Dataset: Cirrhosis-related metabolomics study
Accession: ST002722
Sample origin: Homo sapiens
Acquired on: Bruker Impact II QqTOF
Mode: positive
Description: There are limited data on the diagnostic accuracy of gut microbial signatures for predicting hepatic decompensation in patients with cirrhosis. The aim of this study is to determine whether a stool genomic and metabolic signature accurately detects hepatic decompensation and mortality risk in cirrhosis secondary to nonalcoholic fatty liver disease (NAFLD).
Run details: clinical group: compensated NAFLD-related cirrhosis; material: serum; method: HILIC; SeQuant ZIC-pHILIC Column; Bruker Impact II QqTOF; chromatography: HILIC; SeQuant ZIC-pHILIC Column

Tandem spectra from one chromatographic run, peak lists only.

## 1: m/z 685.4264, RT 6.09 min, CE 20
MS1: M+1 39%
[
685.427 ... 100.0
]

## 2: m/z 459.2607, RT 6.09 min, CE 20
[
98.984 ... 60.0
155.009 ... 59.5
287.237 ... 58.2
342.315 ... 61.3
422.277 ... 100.0
]

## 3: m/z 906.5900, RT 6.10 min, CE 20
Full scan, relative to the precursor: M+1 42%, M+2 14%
[
496.340 ... 100.0
497.344 ... 28.7
498.346 ... 5.0
]

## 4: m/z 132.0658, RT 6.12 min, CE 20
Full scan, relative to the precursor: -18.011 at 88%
[
73.065 ... 100.0
]

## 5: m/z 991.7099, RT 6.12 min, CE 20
[
104.107 ... 6.5
184.072 ... 7.0
494.323 ... 3.9
496.341 ... 100.0
497.343 ... 26.6
498.346 ... 4.0
524.373 ... 5.4
599.438 ... 10.5
989.657 ... 33.6
]

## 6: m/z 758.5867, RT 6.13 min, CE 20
[
184.072 ... 100.0
756.558 ... 8.1
]

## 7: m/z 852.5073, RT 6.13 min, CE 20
[
496.338 ... 100.0
497.342 ... 30.9
]

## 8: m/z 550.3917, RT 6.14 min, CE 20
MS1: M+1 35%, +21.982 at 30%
[
104.108 ... 91.7
184.072 ... 84.7
496.341 ... 60.5
547.356 ... 20.8
548.371 ... 95.6
550.386 ... 100.0
]

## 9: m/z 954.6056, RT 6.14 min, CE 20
[
496.342 ... 100.0
497.344 ... 23.8
498.349 ... 4.9
520.343 ... 13.3
521.341 ... 3.3
522.357 ... 22.9
523.360 ... 5.1
524.371 ... 37.6
525.374 ... 5.5
]

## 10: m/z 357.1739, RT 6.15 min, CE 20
[
133.060 ... 100.0
]

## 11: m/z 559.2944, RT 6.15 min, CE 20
[
104.107 ... 29.6
165.090 ... 9.2
184.072 ... 32.8
329.211 ... 15.3
347.223 ... 100.0
348.225 ... 23.9
542.326 ... 42.6
543.333 ... 13.2
544.339 ... 27.4
]

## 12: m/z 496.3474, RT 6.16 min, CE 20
[
104.108 ... 54.6
184.072 ... 100.0
185.076 ... 4.7
478.331 ... 4.7
496.341 ... 80.4
]

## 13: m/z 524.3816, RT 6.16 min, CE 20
[
104.107 ... 61.0
105.111 ... 3.3
184.072 ... 100.0
185.075 ... 5.3
506.362 ... 4.3
522.356 ... 26.9
]

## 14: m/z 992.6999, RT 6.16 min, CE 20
[
104.107 ... 8.8
184.073 ... 9.0
496.342 ... 100.0
497.344 ... 30.2
498.351 ... 4.3
510.358 ... 4.3
599.440 ... 12.0
600.444 ... 4.4
989.660 ... 26.4
990.657 ... 19.8
]

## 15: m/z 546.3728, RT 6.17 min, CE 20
[
86.097 ... 6.0
104.108 ... 93.8
105.110 ... 5.3
184.072 ... 95.0
185.074 ... 6.8
526.333 ... 4.9
527.336 ... 3.3
528.343 ... 4.1
544.341 ... 100.0
]

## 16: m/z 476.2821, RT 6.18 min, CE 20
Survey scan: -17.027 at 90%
[
86.096 ... 19.0
95.086 ... 19.6
98.984 ... 76.1
104.108 ... 37.7
105.071 ... 22.9
119.085 ... 22.6
133.100 ... 18.5
155.009 ... 51.2
173.021 ... 55.7
175.147 ... 17.8
203.179 ... 31.1
269.226 ... 60.2
287.237 ... 100.0
288.240 ... 25.6
289.254 ... 32.3
337.272 ... 17.0
361.274 ... 93.8
362.278 ... 33.5
363.291 ... 53.6
364.295 ... 18.0
441.242 ... 39.9
443.258 ... 19.6
459.251 ... 35.4
461.276 ... 14.7
]

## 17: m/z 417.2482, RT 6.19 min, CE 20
[
155.010 ... 100.0
]

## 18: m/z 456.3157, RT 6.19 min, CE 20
[
95.085 ... 14.4
97.102 ... 10.6
98.984 ... 18.7
121.100 ... 8.5
155.009 ... 84.9
156.012 ... 10.0
173.020 ... 18.8
265.253 ... 17.2
266.258 ... 6.6
313.275 ... 28.7
314.277 ... 7.8
339.290 ... 100.0
340.294 ... 38.4
341.304 ... 30.5
342.308 ... 8.9
419.256 ... 77.0
420.262 ... 22.9
421.271 ... 42.5
422.275 ... 9.9
436.276 ... 6.2
454.293 ... 16.6
]

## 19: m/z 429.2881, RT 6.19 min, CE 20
[
69.070 ... 3.2
71.085 ... 9.6
81.070 ... 5.3
83.086 ... 4.8
85.102 ... 5.4
95.086 ... 8.5
98.984 ... 11.4
109.101 ... 4.2
155.010 ... 44.1
173.019 ... 7.1
239.236 ... 10.5
313.274 ... 98.3
314.278 ... 24.8
393.241 ... 100.0
394.243 ... 17.9
]

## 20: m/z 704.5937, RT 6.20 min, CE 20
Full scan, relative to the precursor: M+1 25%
[
184.072 ... 100.0
185.074 ... 5.6
496.339 ... 4.3
685.428 ... 4.7
701.562 ... 6.1
702.564 ... 7.6
]

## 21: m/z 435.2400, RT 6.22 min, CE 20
[
95.087 ... 18.4
98.984 ... 32.7
109.101 ... 22.9
155.009 ... 100.0
173.019 ... 30.6
263.238 ... 49.3
337.275 ... 91.9
338.279 ... 24.5
339.288 ... 62.4
417.240 ... 46.6
419.258 ... 52.3
]

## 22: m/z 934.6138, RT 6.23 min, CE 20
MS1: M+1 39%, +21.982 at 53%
[
496.341 ... 100.0
497.344 ... 46.5
498.347 ... 10.3
522.354 ... 13.1
523.360 ... 5.4
524.372 ... 39.5
525.375 ... 10.2
]

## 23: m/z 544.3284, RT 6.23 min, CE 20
[
86.096 ... 3.9
104.108 ... 88.9
105.112 ... 4.2
184.072 ... 100.0
185.075 ... 6.0
526.332 ... 5.7
528.346 ... 6.2
542.327 ... 8.1
]

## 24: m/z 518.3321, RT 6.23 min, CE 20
[
86.097 ... 4.2
104.107 ... 85.8
184.072 ... 100.0
502.329 ... 4.6
504.343 ... 4.8
]

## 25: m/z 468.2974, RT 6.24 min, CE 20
[
86.097 ... 9.4
104.108 ... 99.7
105.110 ... 5.6
184.072 ... 100.0
185.074 ... 6.4
285.242 ... 5.9
313.273 ... 8.0
393.239 ... 5.9
450.298 ... 12.3
466.333 ... 6.0
]

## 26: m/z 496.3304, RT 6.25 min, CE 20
[
104.107 ... 54.5
184.072 ... 100.0
185.075 ... 5.0
478.330 ... 4.2
]

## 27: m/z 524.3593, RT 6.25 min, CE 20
[
104.107 ... 63.8
105.111 ... 4.0
184.072 ... 100.0
185.076 ... 5.2
506.361 ... 4.8
522.356 ... 27.3
]

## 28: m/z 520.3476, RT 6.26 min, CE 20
[
104.107 ... 74.8
184.072 ... 100.0
185.075 ... 3.2
506.362 ... 3.9
520.341 ... 28.9
]

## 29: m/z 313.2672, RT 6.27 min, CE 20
[
313.277 ... 100.0
]

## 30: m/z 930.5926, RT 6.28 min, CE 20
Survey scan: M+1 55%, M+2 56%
[
496.340 ... 100.0
497.344 ... 26.4
498.344 ... 4.1
520.339 ... 3.5
522.354 ... 7.9
524.371 ... 14.3
525.375 ... 3.2
]
